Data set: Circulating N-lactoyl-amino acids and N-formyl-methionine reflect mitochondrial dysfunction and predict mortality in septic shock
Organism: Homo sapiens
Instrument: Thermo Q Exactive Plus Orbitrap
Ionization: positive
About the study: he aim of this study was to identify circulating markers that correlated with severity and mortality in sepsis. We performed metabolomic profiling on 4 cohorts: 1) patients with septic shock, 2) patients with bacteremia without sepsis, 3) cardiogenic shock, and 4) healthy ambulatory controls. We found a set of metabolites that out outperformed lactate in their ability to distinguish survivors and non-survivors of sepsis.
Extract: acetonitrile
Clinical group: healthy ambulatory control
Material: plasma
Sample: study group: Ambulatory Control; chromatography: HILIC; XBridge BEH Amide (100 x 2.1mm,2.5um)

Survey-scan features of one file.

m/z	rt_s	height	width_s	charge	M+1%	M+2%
130.050	221	6.5e6	7	1	6	1
304.129	221	1.5e6	6	1	16	-
84.044	221	1.5e6	7	1	5	-
248.092	221	1.4e6	5	1	13	-
446.053	221	1.2e6	17	-	-	-
319.165	222	2.4e6	7	1	18	2
280.154	222	2.1e6	7	1	17	-
304.212	223	3.2e6	8	1	15	1
240.102	223	1.6e6	8	1	15	-
100.051	223	1.5e6	8	1	3	8
169.061	224	4.1e6	10	1	7	-
153.041	224	3.3e6	8	1	5	2
130.061	227	4.8e6	7	1	4	-
121.028	227	1.1e6	6	1	7	-
255.226	228	3.3e7	7	1	12	1
246.170	229	9.0e6	10	1	13	1
146.117	229	1.3e6	7	1	8	-
100.112	229	1.0e6	9	1	8	-
146.027	230	1.0e7	7	1	6	5
165.113	230	1.1e6	9	1	8	-
266.139	232	1.6e6	7	1	14	-
162.055	233	1.6e6	7	1	15	-
137.046	233	1.3e6	8	1	5	-
122.081	233	1.1e6	14	1	4	2
379.107	238	6.1e6	6	1	17	4
124.087	239	1.6e6	6	1	7	-
118.086	243	1.3e6	32	-	-	-
205.097	244	9.2e7	7	1	12	-
188.071	244	7.0e7	7	1	12	-
138.055	244	4.4e6	6	1	7	-
159.092	244	3.5e6	6	1	10	-
249.061	244	3.2e6	8	1	12	-
146.060	244	2.5e6	7	1	11	-
103.054	244	2.0e6	4	-	-	-
409.187	244	1.8e6	6	1	27	-
118.123	244	1.5e6	8	1	8	7
132.081	244	1.1e6	7	1	8	-
227.079	245	1.2e7	7	1	12	-
243.053	245	6.8e6	7	1	12	7
175.071	245	1.5e6	7	1	8	-
144.081	245	1.2e6	8	1	14	-
118.065	246	2.7e6	8	1	10	7
107.049	246	1.6e6	5	1	7	-
166.086	248	2.6e8	7	1	10	-
120.081	248	1.3e8	7	1	0	-
121.084	248	1.1e7	7	1	3	-
103.054	248	9.0e6	6	1	7	-
149.060	248	2.7e6	5	1	10	-
131.049	248	2.5e6	7	1	9	-
192.105	248	2.0e6	6	1	7	4
118.086	248	1.5e6	5	-	-	-
175.079	248	1.4e6	6	1	9	-
167.083	248	9.8e5	7	-	-	-
235.173	249	3.3e7	6	1	11	1
232.154	249	1.0e7	7	1	11	1
209.092	249	7.5e6	7	1	10	-
231.074	249	2.7e6	7	1	10	-
210.050	249	1.8e6	9	1	11	-
192.065	249	1.7e6	6	1	9	-
281.113	249	1.4e6	6	1	18	-
86.096	250	2.0e6	5	-	-	-
220.064	250	1.4e6	7	-	-	-
114.066	251	1.2e6	3	-	-	-
173.092	252	2.2e6	7	1	7	-
131.106	253	1.5e6	5	-	-	-
130.109	255	1.2e8	7	1	0	2
86.096	255	1.1e8	7	1	0	-
133.105	255	2.1e7	7	1	3	1
131.112	255	5.1e6	7	1	4	12
113.082	255	1.0e6	6	-	-	-
132.102	256	3.1e8	7	1	0	-
86.096	256	1.0e8	5	1	0	-
87.100	256	6.2e6	7	1	3	-
131.106	256	2.0e6	5	1	15	31
176.066	256	1.8e6	7	1	7	-
267.059	259	5.0e6	7	1	11	1
242.100	262	6.2e6	5	1	9	-
202.118	262	3.9e6	7	1	8	-
276.180	262	1.2e6	5	1	14	-
220.118	263	6.7e6	6	1	10	1
100.076	264	1.7e6	5	1	5	-
86.096	265	8.7e7	10	1	0	-
132.102	266	1.9e8	7	1	0	-
133.105	266	1.3e7	7	1	3	-
87.100	266	6.2e6	7	1	2	-
118.086	266	2.1e6	20	-	-	-
176.066	266	1.3e6	6	-	-	-
408.084	266	1.1e6	10	1	19	29
148.097	268	9.8e6	5	1	7	1
84.081	268	1.6e6	7	1	5	8
130.086	269	8.9e6	7	1	6	3
558.178	269	2.4e6	6	1	28	6
102.091	269	1.2e6	8	1	4	-
449.065	270	7.7e6	7	1	20	3
444.110	270	5.3e6	6	1	20	3
251.051	270	5.1e6	6	1	14	-
465.039	270	1.3e6	6	1	20	8
122.081	270	9.9e5	6	-	-	-
146.081	271	1.4e6	6	1	6	-
104.053	272	7.5e6	6	1	4	5
139.050	272	4.6e6	7	1	6	-
86.060	272	2.7e6	6	1	4	-
114.055	272	1.1e6	6	1	6	-
150.058	274	6.4e7	5	1	6	4
130.109	274	3.2e7	7	-	-	-
218.139	274	3.0e7	6	1	11	1
221.157	274	2.8e7	6	1	11	1
133.032	274	2.0e7	6	1	5	5
244.079	274	2.7e6	8	1	9	1
158.117	274	2.2e6	6	1	9	-
102.055	274	1.3e6	10	-	-	-
148.043	274	1.1e6	5	-	-	-
222.097	275	1.8e6	6	1	8	2
246.095	275	1.0e6	5	-	-	-
247.188	277	1.9e6	6	1	7	-
350.121	278	1.2e6	14	1	18	-
118.086	280	3.7e8	8	1	0	-
144.102	280	5.1e7	7	1	0	-
235.165	280	2.2e7	5	1	10	1
119.090	280	2.1e7	7	1	2	-
257.147	280	1.3e7	6	1	11	-
140.068	280	1.1e7	7	1	5	-
261.181	280	7.3e6	5	1	13	-
221.186	280	6.3e6	6	1	10	-
145.105	280	3.9e6	7	1	3	-
247.201	280	1.7e6	6	1	11	-
283.163	280	1.6e6	5	1	11	-
156.042	280	1.6e6	7	1	4	10
328.139	280	1.4e6	10	1	19	-
119.083	282	9.8e5	5	1	8	-
176.139	283	4.5e6	6	1	8	-
202.155	283	1.1e6	6	-	-	-
91.054	284	1.1e6	4	-	-	-
226.045	286	1.1e6	8	1	11	-
104.107	287	2.2e8	4	1	5	-
182.081	287	1.3e8	6	1	10	-
165.055	287	2.7e7	6	1	10	-
136.076	287	2.4e7	6	1	8	-
123.044	287	8.6e6	6	1	6	-
119.049	287	4.4e6	6	1	8	-
147.044	287	3.9e6	6	1	8	-
411.049	287	3.3e6	8	1	9	-
91.054	287	2.3e6	5	1	7	-
95.049	287	1.4e6	6	1	6	-
204.063	287	1.1e6	7	-	-	-
104.107	288	1.7e8	11	1	7	-
72.081	288	2.2e6	5	-	-	-
180.049	289	3.0e6	8	1	5	3
391.101	289	1.6e6	8	1	10	-
138.055	290	3.4e7	7	1	8	-
203.052	290	6.7e6	7	-	-	-
119.016	292	2.3e6	7	1	5	5
188.103	292	2.0e6	7	1	6	-
118.086	293	2.3e8	7	1	0	-
72.081	293	5.7e7	4	1	5	-
119.090	293	1.3e7	7	1	2	-
148.097	293	6.0e6	7	1	7	-
158.067	293	1.8e6	11	1	6	-
212.103	293	1.1e6	6	1	10	-
398.033	293	1.1e6	8	1	7	-
160.097	294	3.5e6	7	1	8	-
243.101	294	1.9e6	7	1	8	4
126.022	295	5.0e7	7	1	2	5
72.081	295	4.8e7	5	1	6	-
171.076	295	3.2e6	4	1	11	-
523.047	295	1.3e6	8	1	14	17
262.165	295	1.2e6	6	-	-	-
251.036	295	1.2e6	6	-	-	-
773.076	295	1.1e6	6	1	17	34
294.154	296	5.0e6	7	1	12	1
300.175	296	1.1e6	7	-	-	-
316.136	297	4.1e6	9	1	15	-
407.238	299	3.7e6	5	-	-	-
410.257	299	9.9e5	5	-	-	-
204.123	300	4.4e8	7	1	10	1
207.142	300	6.9e7	7	1	10	1
104.071	300	2.1e7	8	1	4	-
85.028	300	4.9e6	6	1	4	-
146.081	300	3.6e6	6	1	6	-
205.121	300	1.3e6	7	-	-	-
229.154	301	1.4e7	7	1	12	-
70.065	301	8.8e6	4	-	-	-
246.095	301	3.5e6	5	-	-	-
226.105	301	3.4e6	7	-	-	-
169.986	301	2.6e6	8	-	-	-
138.052	301	2.4e6	5	-	-	-
170.078	301	9.9e5	5	-	-	-
117.074	302	3.9e7	9	1	2	1
130.086	302	2.5e7	8	1	7	-
137.071	302	9.1e6	8	1	9	-
116.065	302	3.2e6	5	-	-	-
116.064	302	2.1e6	5	-	-	-
211.069	302	1.9e6	6	-	-	-
140.068	302	1.5e6	5	-	-	-
219.026	302	1.4e6	19	1	8	-
71.068	302	1.3e6	5	-	-	-
148.004	303	3.3e6	18	-	-	-
84.081	303	2.4e6	9	1	6	-
212.103	303	1.6e6	7	1	10	-
224.113	303	1.2e6	10	1	11	-
